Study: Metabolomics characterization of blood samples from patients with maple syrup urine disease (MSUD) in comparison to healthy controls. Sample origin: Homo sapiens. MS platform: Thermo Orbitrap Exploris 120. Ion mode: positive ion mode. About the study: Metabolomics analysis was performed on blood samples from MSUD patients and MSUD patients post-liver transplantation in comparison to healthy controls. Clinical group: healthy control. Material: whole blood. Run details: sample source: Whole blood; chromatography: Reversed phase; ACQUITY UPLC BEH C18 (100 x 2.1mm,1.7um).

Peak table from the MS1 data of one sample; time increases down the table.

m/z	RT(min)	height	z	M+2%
242.8364	0.49	4.4e5	-	-
213.0748	0.49	4.1e5	-	-
424.7358	0.49	3.9e5	-	-
540.6528	0.49	3.8e5	-	-
181.9616	0.49	3.8e5	-	-
295.1029	0.49	3.7e5	-	-
414.7068	0.49	3.5e5	-	-
328.7482	0.49	3.5e5	-	-
576.6933	0.49	3.4e5	-	-
666.5995	0.49	3.3e5	-	-
590.6703	0.49	3.1e5	-	-
292.8522	0.49	3.1e5	-	-
474.6626	0.49	3.0e5	-	-
506.7089	0.49	3.0e5	-	-
682.5728	0.49	2.6e5	-	-
135.9772	0.49	2.5e5	-	-
538.6556	0.49	2.4e5	-	-
736.5837	0.49	2.4e5	-	-
208.0483	0.49	2.3e5	-	-
151.9511	0.49	2.3e5	-	-
600.6092	0.49	2.2e5	-	-
742.5293	0.49	1.9e5	-	-
640.5956	0.49	1.8e5	-	-
177.0246	0.49	1.7e5	-	-
710.5774	0.49	1.5e5	-	-
364.0534	0.49	1.4e6	-	-
236.0796	0.49	1.2e6	-	-
196.1056	0.49	1.1e6	-	-
220.1056	0.49	7.8e5	-	-
440.7176	0.49	6.9e5	-	-
456.6915	0.49	6.9e5	-	-
454.6943	0.49	5.8e5	-	-
298.7974	0.49	5.4e5	-	-
438.7204	0.49	4.9e5	-	-
508.7060	0.49	4.4e5	-	-
149.9928	0.49	4.2e5	-	-
165.9877	0.49	4.0e5	-	-
442.7148	0.49	4.0e5	-	-
206.0552	0.49	3.9e5	-	-
424.7438	0.49	3.5e5	-	-
165.9667	0.49	3.3e5	-	-
422.7466	0.49	3.1e5	-	-
316.7688	0.49	3.1e5	-	-
516.6475	0.49	3.0e5	-	-
582.6385	0.49	3.0e5	-	-
598.6118	0.49	2.9e5	-	-
514.6505	0.49	2.8e5	-	-
498.6775	0.49	2.8e5	-	-
426.7411	0.49	2.7e5	-	-
134.0190	0.49	2.6e5	-	-
300.7946	0.49	2.5e5	-	-
510.7030	0.49	2.5e5	-	-
260.8083	0.49	2.2e5	-	-
350.8109	0.49	2.1e5	-	-
348.8138	0.49	2.1e5	-	-
257.2335	0.49	2.0e5	-	-
658.5683	0.49	1.8e5	-	-
314.7715	0.50	7.1e5	-	-
312.7743	0.50	6.5e5	-	-
296.8003	0.50	5.8e5	-	-
388.7041	0.50	4.0e5	-	-
356.7561	0.50	3.1e5	-	-
390.7014	0.50	2.9e5	-	-
282.8231	0.50	2.8e5	-	-
208.9724	0.50	2.7e5	-	-
428.6914	0.50	2.6e5	-	-
280.8261	0.50	2.3e5	-	-
462.6364	0.50	2.0e5	-	-
464.6335	0.50	1.7e5	-	-
215.9645	0.50	1.7e5	-	-
404.6780	0.50	1.5e5	-	-
191.0402	0.50	1.3e6	-	-
196.8778	0.50	1.0e6	-	-
241.0084	0.50	8.7e5	-	-
201.9337	0.50	8.7e5	-	-
225.0345	0.50	5.8e5	-	-
446.6626	0.50	4.6e5	-	-
287.0140	0.50	4.5e5	-	-
448.6600	0.50	4.4e5	-	-
372.7300	0.50	4.3e5	-	-
192.9986	0.50	3.8e5	-	-
386.7068	0.50	3.4e5	-	-
338.9054	0.50	3.2e5	-	-
370.7329	0.50	3.2e5	-	-
504.6214	0.50	3.1e5	-	-
414.7147	0.50	2.9e5	-	-
432.6859	0.50	2.9e5	-	-
224.9862	0.50	2.8e5	-	-
374.7273	0.50	2.6e5	-	-
506.6186	0.50	2.5e5	-	-
444.6653	0.50	2.4e5	-	-
270.8104	0.50	2.3e5	-	-
354.8792	0.50	2.1e5	-	-
354.7590	0.50	2.1e5	-	-
309.0582	0.50	1.9e5	-	-
328.7690	0.50	1.8e5	-	-
112.0371	0.50	1.6e5	-	-
273.9231	0.50	1.4e5	-	-
188.1393	0.51	1.5e6	-	-
185.9597	0.51	1.0e6	-	-
246.7840	0.51	8.8e5	-	-
246.1811	0.51	8.5e5	-	-
244.7868	0.51	7.5e5	-	-
83.0216	0.51	6.7e5	-	-
180.0033	0.51	6.6e5	-	-
280.9467	0.51	6.2e5	-	-
198.1236	0.51	5.9e5	-	-
167.0217	0.51	5.0e5	-	-
151.0478	0.51	5.0e5	-	-
163.9778	0.51	4.9e5	-	-
264.9728	0.51	4.8e5	-	-
169.9858	0.51	4.3e5	-	-
188.1756	0.51	4.1e5	-	-
262.7581	0.51	4.0e5	-	-
142.0475	0.51	3.8e5	-	-
193.9826	0.51	3.8e5	-	-
248.7813	0.51	3.7e5	-	-
195.9772	0.51	3.1e5	-	-
282.9439	0.51	3.0e5	-	-
164.0294	0.51	3.0e5	-	-
322.9313	0.51	2.9e5	-	-
123.5944	0.51	2.8e5	-	-
259.8923	0.51	2.8e5	-	-
398.8610	0.51	2.6e5	-	-
209.9565	0.51	2.5e5	-	-
231.9385	0.51	2.4e5	-	-
340.9026	0.51	2.3e5	-	-
296.9206	0.51	2.3e5	-	-
173.0920	0.51	2.3e5	-	-
312.7950	0.51	2.2e5	-	-
178.0086	0.51	2.2e5	-	-
336.6906	0.51	2.2e5	-	-
203.9319	0.51	2.1e5	-	-
120.9663	0.51	2.1e5	-	-
317.8509	0.51	1.8e5	-	-
264.7556	0.51	1.8e5	-	-
393.7805	0.51	1.7e5	-	-
388.7246	0.51	1.7e5	-	-
105.1043	0.51	1.7e5	-	-
314.7922	0.51	1.6e5	-	-
266.9702	0.51	1.6e5	-	-
330.7663	0.51	1.6e5	-	-
143.9881	0.51	1.5e5	-	-
142.9481	0.51	1.5e5	-	-
237.9620	0.51	1.5e5	-	-
319.8481	0.51	1.4e5	-	-
170.8543	0.51	1.3e6	-	-
288.7686	0.51	1.3e6	-	-
320.7166	0.51	1.2e6	-	-
302.7454	0.51	1.2e6	-	-
436.6339	0.51	1.0e6	-	-
306.7398	0.51	9.4e5	-	-
438.6310	0.51	9.3e5	-	-
422.6570	0.51	9.1e5	-	-
420.6599	0.51	8.7e5	-	-
286.7715	0.51	8.6e5	-	-
172.8513	0.51	7.9e5	-	-
362.7012	0.51	7.8e5	-	-
290.7658	0.51	7.4e5	-	-
230.8100	0.51	7.3e5	-	-
318.7193	0.51	7.3e5	-	-
174.8959	0.51	7.0e5	-	-
322.7138	0.51	6.5e5	-	-
378.6752	0.51	6.3e5	-	-
228.8129	0.51	6.3e5	-	-
186.8282	0.51	6.1e5	-	-
452.6078	0.51	6.1e5	-	-
454.6050	0.51	6.0e5	-	-
494.5926	0.51	5.7e5	-	-
380.6724	0.51	5.2e5	-	-
364.6983	0.51	5.0e5	-	-
496.5898	0.51	4.8e5	-	-
440.6283	0.51	4.7e5	-	-
272.7947	0.51	4.7e5	-	-
512.5637	0.51	4.6e5	-	-
158.9220	0.51	4.6e5	-	-
424.6543	0.51	4.5e5	-	-
212.8390	0.51	4.4e5	-	-
480.6159	0.51	4.4e5	-	-
404.6859	0.51	4.2e5	-	-
498.5869	0.51	4.2e5	-	-
406.6831	0.51	4.2e5	-	-
418.6627	0.51	4.2e5	-	-
214.8361	0.51	4.0e5	-	-
376.6779	0.51	4.0e5	-	-
510.5664	0.51	3.8e5	-	-
478.6189	0.51	3.8e5	-	-
360.7040	0.51	3.8e5	-	-
155.0427	0.51	3.7e5	-	-
188.8253	0.51	3.7e5	-	-
394.6491	0.51	3.5e5	-	-
456.6024	0.51	3.5e5	-	-
434.6366	0.51	3.4e5	-	-
260.7608	0.51	3.3e5	-	-
189.1346	0.51	3.2e5	-	-
554.5485	0.51	3.1e5	-	-
308.7371	0.51	3.0e5	-	-
346.7272	0.51	3.0e5	-	-
410.8734	0.51	3.0e5	-	-
320.9669	0.51	3.0e5	-	-
